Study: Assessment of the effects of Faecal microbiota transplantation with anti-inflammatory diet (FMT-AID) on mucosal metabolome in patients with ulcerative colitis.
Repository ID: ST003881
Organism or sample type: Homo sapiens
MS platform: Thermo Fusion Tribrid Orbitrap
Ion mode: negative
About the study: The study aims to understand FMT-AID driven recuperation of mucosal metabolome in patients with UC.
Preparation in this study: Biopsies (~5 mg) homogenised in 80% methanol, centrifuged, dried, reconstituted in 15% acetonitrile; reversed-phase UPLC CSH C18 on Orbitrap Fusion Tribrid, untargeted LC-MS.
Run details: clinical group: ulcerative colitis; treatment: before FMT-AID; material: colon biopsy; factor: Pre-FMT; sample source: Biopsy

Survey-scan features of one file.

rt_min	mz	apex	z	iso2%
0.88	132.9234	6.0e4	-	-
0.88	161.0626	5.4e4	-	-
0.88	194.9518	4.4e4	-	-
0.88	261.0019	4.4e4	-	-
0.88	439.0495	3.9e4	-	-
0.88	169.8336	3.8e4	-	-
0.88	421.0392	3.7e4	-	-
0.88	481.0603	3.6e4	-	-
0.88	194.9170	3.1e4	-	-
0.88	167.9972	2.5e4	-	-
0.88	101.9336	2.3e4	-	-
0.88	356.9262	2.2e4	-	-
0.88	147.0342	1.6e4	-	-
0.91	568.1289	1.2e5	1	-
0.91	319.0437	1.1e5	-	-
0.91	379.0283	8.9e4	-	-
0.91	386.9737	6.6e4	-	-
0.91	199.0013	6.3e4	-	-
0.91	162.9566	5.8e4	-	-
0.91	245.0070	5.5e4	-	-
0.91	504.0528	5.0e4	-	-
0.91	294.9279	4.8e4	-	-
0.91	259.0663	4.2e4	-	-
0.91	499.0711	3.6e4	-	-
0.91	431.0440	3.3e4	-	-
0.91	178.9402	2.9e4	-	-
0.91	593.0898	2.4e4	-	-
0.91	191.0147	2.2e4	-	-
0.91	318.0945	2.0e4	-	-
0.91	511.0103	1.8e4	-	-
0.91	145.9235	1.6e4	-	-
0.94	364.9447	1.2e5	-	-
0.94	412.8825	1.0e5	-	-
0.94	196.9508	9.7e4	-	-
0.94	304.0342	9.1e4	-	-
0.94	358.9479	8.7e4	-	-
0.94	552.9537	8.7e4	-	-
0.94	290.0107	8.5e4	-	-
0.94	484.9871	7.9e4	-	-
0.94	574.9356	7.8e4	-	-
